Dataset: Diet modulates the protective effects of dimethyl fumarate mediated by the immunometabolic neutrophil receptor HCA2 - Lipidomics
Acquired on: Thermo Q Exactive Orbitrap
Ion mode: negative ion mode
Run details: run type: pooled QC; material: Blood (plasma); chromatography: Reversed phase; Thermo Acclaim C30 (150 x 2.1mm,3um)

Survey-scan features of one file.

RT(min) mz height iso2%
9.01 1652.1105 7.9e5 -
9.01 851.6200 2.3e5 -
9.05 257.5254 7.8e5 -
9.05 257.7484 7.6e5 -
9.05 1617.0993 6.8e5 -
9.05 1534.1016 5.8e5 -
9.05 2400.6651 2.0e5 -
9.10 279.2327 7.2e5 -
9.10 689.5617 6.8e5 -
9.10 1551.0996 5.8e5 -
9.10 803.1476 5.5e5 -
9.10 750.5064 5.4e5 -
9.10 802.7055 4.3e5 -
9.10 561.4894 4.2e5 -
9.10 2332.6869 3.8e5 -
9.10 1578.1130 3.1e5 -
9.10 2309.6525 2.9e5 -
9.10 255.2329 1.4e5 -
9.16 343.9945 7.3e5 -
9.16 819.5495 6.3e5 -
9.16 848.5444 5.8e5 -
9.16 559.4728 4.7e5 -
9.16 810.5272 4.2e5 -
9.16 260.5266 2.2e5 -
9.16 260.4148 2.0e5 -
9.21 834.5639 7.8e5 -
9.21 828.5120 7.3e5 -
9.21 2411.6699 6.8e5 -
9.21 293.1757 4.0e5 -
9.21 769.5020 3.1e5 -
9.28 2437.6882 6.3e5 -
9.28 818.5439 5.5e5 -
9.28 872.6018 4.6e5 -
9.28 2463.7032 2.9e5 -
9.28 844.6001 2.3e5 -
9.34 1722.1122 8.2e5 56
9.34 1619.1084 6.1e5 -
9.34 1748.1255 5.8e5 -
9.34 361.1633 5.6e5 -
9.34 2307.6685 3.7e5 -
9.34 2505.6718 3.0e5 -
9.34 2479.6613 3.0e5 -
9.34 849.5495 2.7e5 -
9.34 2305.6512 2.5e5 -
9.34 845.5664 2.0e5 -
9.34 860.5800 1.8e5 -
9.40 834.5271 4.6e5 -
9.40 1696.0952 4.5e5 -
9.40 1590.0642 3.6e5 -
9.40 701.5596 3.1e5 -
9.40 890.5911 2.2e5 -
9.40 1746.1095 1.6e5 -
9.46 1623.1479 7.8e5 -
9.46 1476.8574 7.8e5 -
9.46 1717.1549 3.3e5 -
9.46 1598.1382 1.6e5 -
9.51 1649.1675 7.9e5 50
9.51 807.5376 7.0e5 -
9.51 988.5519 4.3e5 -
9.51 1728.1419 3.7e5 -
9.51 2469.7267 2.1e5 -
9.51 2487.6990 1.5e5 -
9.57 2389.7514 5.7e5 -
9.57 2500.6979 5.6e5 -
9.57 1704.1406 5.6e5 -
9.57 2529.6792 5.0e5 42
9.57 2467.7054 2.9e5 -
9.57 2451.6829 2.8e5 -
9.57 842.5468 2.8e5 -
9.57 2419.7105 2.5e5 -
9.57 2512.6962 2.5e5 -
9.57 985.4728 2.5e5 -
9.57 2459.7350 2.4e5 67
9.57 2544.6785 2.3e5 -
9.57 2516.7125 2.3e5 -
9.57 2443.7036 2.2e5 -
9.57 2564.6583 1.8e5 -
9.63 2524.6932 7.1e5 -
9.63 730.5411 6.8e5 -
9.63 2577.6446 5.0e5 -
9.63 2601.6519 3.9e5 -
9.63 1862.0733 3.8e5 -
9.63 912.5714 3.4e5 -
9.63 2605.6747 3.1e5 -
9.63 2568.6802 3.1e5 80
9.63 2659.6537 2.2e5 -
9.63 2518.6881 2.2e5 109
9.63 2540.6717 2.0e5 -
9.63 2427.6857 1.9e5 -
9.63 1711.1020 1.7e5 -
9.63 2670.6493 1.6e5 -
9.69 1686.1732 4.0e5 86
9.69 808.5123 3.6e5 -
9.69 1730.1525 3.4e5 72
9.69 1628.0778 3.1e5 -
9.69 1805.1028 2.8e5 79
9.69 2584.6887 2.7e5 -
9.69 2647.6455 2.4e5 -
9.69 1829.1063 2.4e5 -
9.69 749.5230 2.4e5 -
9.69 2471.7320 2.2e5 -
9.69 1594.1398 2.2e5 -
9.69 2614.6654 1.8e5 -
9.69 2589.6708 1.6e5 -
9.69 2639.6847 1.4e5 -
9.75 750.5458 8.2e5 -
9.75 946.5794 8.0e5 20
9.75 756.5193 6.1e5 -
9.75 819.5782 5.6e5 -
9.75 736.5510 4.9e5 -
9.75 1089.5142 3.2e5 -
9.75 899.5682 3.2e5 -
9.75 1787.1315 2.7e5 -
9.75 815.5075 1.9e5 -
9.75 2573.6831 1.8e5 -
9.75 1833.1230 1.6e5 -
9.75 2465.7045 1.4e5 -
9.80 1749.1193 5.0e5 41
9.80 1625.1572 4.6e5 -
9.80 782.5308 4.4e5 -
9.80 1600.1514 2.8e5 -
9.80 1683.1470 2.3e5 -
9.80 2625.6776 1.3e5 -
9.80 1874.0886 1.2e5 -
9.86 791.6084 7.9e5 -
9.86 1646.1311 7.7e5 -
9.86 919.6178 6.4e5 -
9.86 1725.1134 4.4e5 -
9.86 1657.1300 4.2e5 46
9.86 1713.1130 4.1e5 -
9.86 1781.1006 2.6e5 -
9.86 1718.1588 2.4e5 -
9.86 1619.1106 1.7e5 -
9.86 1793.1087 1.5e5 -
9.86 1056.5401 1.2e5 -
9.86 894.5490 1.2e5 -
9.86 2600.6822 1.2e5 -
9.92 990.5679 6.2e5 -
9.92 1065.5139 5.0e5 -
9.92 976.5525 3.6e5 -
9.92 987.6049 2.6e5 -
9.92 1044.5402 1.9e5 -
9.98 777.5410 7.8e5 -
9.98 708.5474 3.5e5 -
9.98 938.5353 2.6e5 -
9.98 1126.5442 1.6e5 -
10.03 762.5671 6.3e5 -
10.03 816.5195 3.8e5 -
10.03 1006.5230 1.4e5 -
10.03 1791.1083 6.7e4 -
10.08 948.5562 7.6e5 -
10.08 1020.5399 4.7e5 -
10.08 1016.5436 4.2e5 -
10.08 726.5465 4.1e5 -
10.08 1653.1635 3.4e5 -
10.08 1088.5262 2.4e5 -
10.08 1722.1225 1.6e5 -
10.13 806.5364 7.1e5 -
10.13 974.5726 5.9e5 -
10.13 767.5434 3.4e5 -
10.13 991.5714 3.2e5 -
10.13 1607.1854 3.0e5 -
10.13 782.5717 2.6e5 -
10.13 1724.1314 2.1e5 -
10.13 1042.5609 2.1e5 -
10.13 1679.1736 2.1e5 -
10.13 1716.1700 1.7e5 -
10.13 858.5273 1.4e5 -
10.13 1792.1215 1.2e5 -
10.13 1570.1387 1.1e5 -
10.13 1830.1364 1.1e5 -
10.13 1046.5543 1.0e5 -
10.13 833.5610 9.6e4 -
10.13 1744.1692 9.4e4 -
10.18 1032.5396 7.1e5 -
10.18 1596.1583 6.8e5 49
10.18 1626.1750 5.4e5 -
10.18 1668.1459 5.1e5 -
10.18 1691.1684 5.1e5 -
10.18 1736.1321 4.3e5 -
10.18 1775.1452 4.1e5 -
10.18 361.1634 4.0e5 -
10.18 910.5804 3.6e5 -
10.18 1758.1543 3.4e5 -
10.18 293.1758 3.2e5 -
10.18 1058.5559 3.2e5 -
10.18 1648.1917 2.9e5 -
10.18 1694.1624 2.9e5 -
10.18 1532.1038 2.8e5 -
10.18 1816.1171 2.7e5 67
10.18 845.5658 2.4e5 -
10.18 1805.1211 2.3e5 -
10.18 1827.1488 2.2e5 -
10.18 1842.1271 2.0e5 57
10.18 820.5488 1.7e5 -
10.18 1534.1114 1.4e5 -
10.18 1785.1666 1.3e5 -
10.18 2531.7100 1.2e5 -
10.18 702.5452 1.2e5 -
10.18 1869.1265 9.3e4 -
